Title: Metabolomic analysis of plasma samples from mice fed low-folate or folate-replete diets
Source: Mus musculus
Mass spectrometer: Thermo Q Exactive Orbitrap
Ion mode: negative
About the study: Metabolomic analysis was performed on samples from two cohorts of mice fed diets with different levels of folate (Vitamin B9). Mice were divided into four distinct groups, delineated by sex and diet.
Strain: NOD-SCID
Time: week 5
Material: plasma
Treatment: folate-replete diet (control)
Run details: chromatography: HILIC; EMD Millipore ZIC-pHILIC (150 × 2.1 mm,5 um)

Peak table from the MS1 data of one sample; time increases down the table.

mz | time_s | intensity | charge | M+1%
352.948 | 1104 | 3.1e4 | - | -
392.940 | 1104 | 2.8e4 | - | -
856.680 | 1104 | 2.8e4 | - | -
94.978 | 1104 | 2.5e4 | - | -
461.838 | 1104 | 2.4e4 | - | -
286.976 | 1104 | 2.4e4 | - | -
301.949 | 1104 | 2.3e4 | - | -
363.861 | 1104 | 2.2e4 | - | -
668.767 | 1104 | 2.1e4 | - | -
196.985 | 1105 | 9.6e4 | - | -
750.715 | 1105 | 3.4e4 | - | -
424.830 | 1105 | 3.0e4 | - | -
458.834 | 1105 | 2.3e4 | - | -
156.952 | 1106 | 1.3e5 | - | -
131.013 | 1106 | 6.1e4 | - | -
230.931 | 1106 | 2.6e4 | - | -
293.904 | 1106 | 2.3e4 | - | -
575.791 | 1106 | 2.3e4 | - | -
399.868 | 1106 | 2.1e4 | - | -
125.900 | 1107 | 6.2e4 | - | -
538.781 | 1107 | 5.9e4 | - | -
469.825 | 1107 | 2.6e4 | - | -
477.812 | 1107 | 2.5e4 | - | -
684.743 | 1107 | 2.3e4 | - | -
472.810 | 1108 | 1.0e5 | - | -
578.775 | 1108 | 4.6e4 | - | -
227.932 | 1108 | 2.8e4 | - | -
766.689 | 1108 | 2.8e4 | - | -
140.940 | 1108 | 2.4e4 | - | -
182.932 | 1110 | 8.6e4 | - | -
200.943 | 1110 | 7.6e4 | - | -
74.968 | 1110 | 3.4e4 | - | -
366.845 | 1111 | 1.9e5 | - | -
178.935 | 1111 | 1.7e5 | - | -
432.817 | 1111 | 1.6e5 | 1 | 11
448.791 | 1111 | 1.3e5 | - | -
222.924 | 1111 | 6.0e4 | - | -
246.905 | 1111 | 4.9e4 | - | -
644.748 | 1111 | 4.0e4 | - | -
312.876 | 1111 | 3.6e4 | - | -
660.722 | 1111 | 3.4e4 | - | -
485.799 | 1111 | 2.4e4 | - | -
326.853 | 1112 | 2.6e5 | 1 | 5
488.784 | 1112 | 7.7e4 | - | -
154.916 | 1112 | 6.6e4 | - | -
198.906 | 1112 | 5.3e4 | - | -
418.841 | 1112 | 3.2e4 | - | -
238.860 | 1112 | 3.1e4 | - | -
474.808 | 1112 | 3.0e4 | - | -
352.869 | 1112 | 2.7e4 | - | -
594.749 | 1112 | 2.7e4 | - | -
490.782 | 1112 | 2.6e4 | - | -
610.725 | 1112 | 2.3e4 | - | -
309.878 | 1112 | 2.3e4 | - | -
236.862 | 1113 | 1.5e5 | - | -
382.819 | 1113 | 1.3e5 | - | -
222.886 | 1113 | 6.9e4 | - | -
358.801 | 1113 | 6.7e4 | - | -
504.757 | 1113 | 5.7e4 | - | -
554.757 | 1113 | 5.4e4 | - | -
450.789 | 1113 | 2.7e4 | - | -
676.698 | 1113 | 2.2e4 | - | -
782.662 | 1113 | 2.1e4 | - | -
139.976 | 1115 | 1.1e5 | - | -
464.765 | 1115 | 7.1e4 | - | -
570.730 | 1115 | 4.2e4 | - | -
414.767 | 1115 | 2.7e4 | - | -
586.705 | 1115 | 2.3e4 | - | -
125.900 | 1116 | 6.8e4 | - | -
398.793 | 1116 | 5.9e4 | - | -
368.843 | 1116 | 3.8e4 | - | -
278.852 | 1116 | 3.4e4 | - | -
480.739 | 1116 | 3.4e4 | - | -
384.817 | 1116 | 3.0e4 | - | -
276.854 | 1117 | 1.5e5 | - | -
344.825 | 1117 | 4.5e4 | - | -
292.828 | 1117 | 2.8e4 | - | -
482.779 | 1117 | 2.3e4 | - | -
342.827 | 1118 | 1.5e5 | - | -
466.763 | 1118 | 2.4e4 | - | -
125.900 | 1123 | 6.6e4 | 1 | 17
410.825 | 1125 | 2.2e4 | - | -
114.936 | 1131 | 3.6e4 | - | -
262.904 | 1133 | 2.2e4 | - | -
492.794 | 1134 | 2.3e4 | - | -
392.836 | 1135 | 2.6e4 | - | -
158.909 | 1138 | 5.5e4 | - | -
156.909 | 1139 | 1.4e5 | - | -
157.910 | 1139 | 3.4e4 | - | -
482.826 | 1140 | 2.2e4 | - | -
160.910 | 1141 | 4.8e4 | - | -
114.936 | 1142 | 4.0e4 | - | -
114.936 | 1156 | 3.3e4 | - | -
125.900 | 1160 | 6.1e4 | - | -
114.936 | 1164 | 3.5e4 | - | -
114.936 | 1168 | 3.6e4 | - | -
125.900 | 1180 | 5.7e4 | - | -
172.951 | 1182 | 2.2e4 | - | -
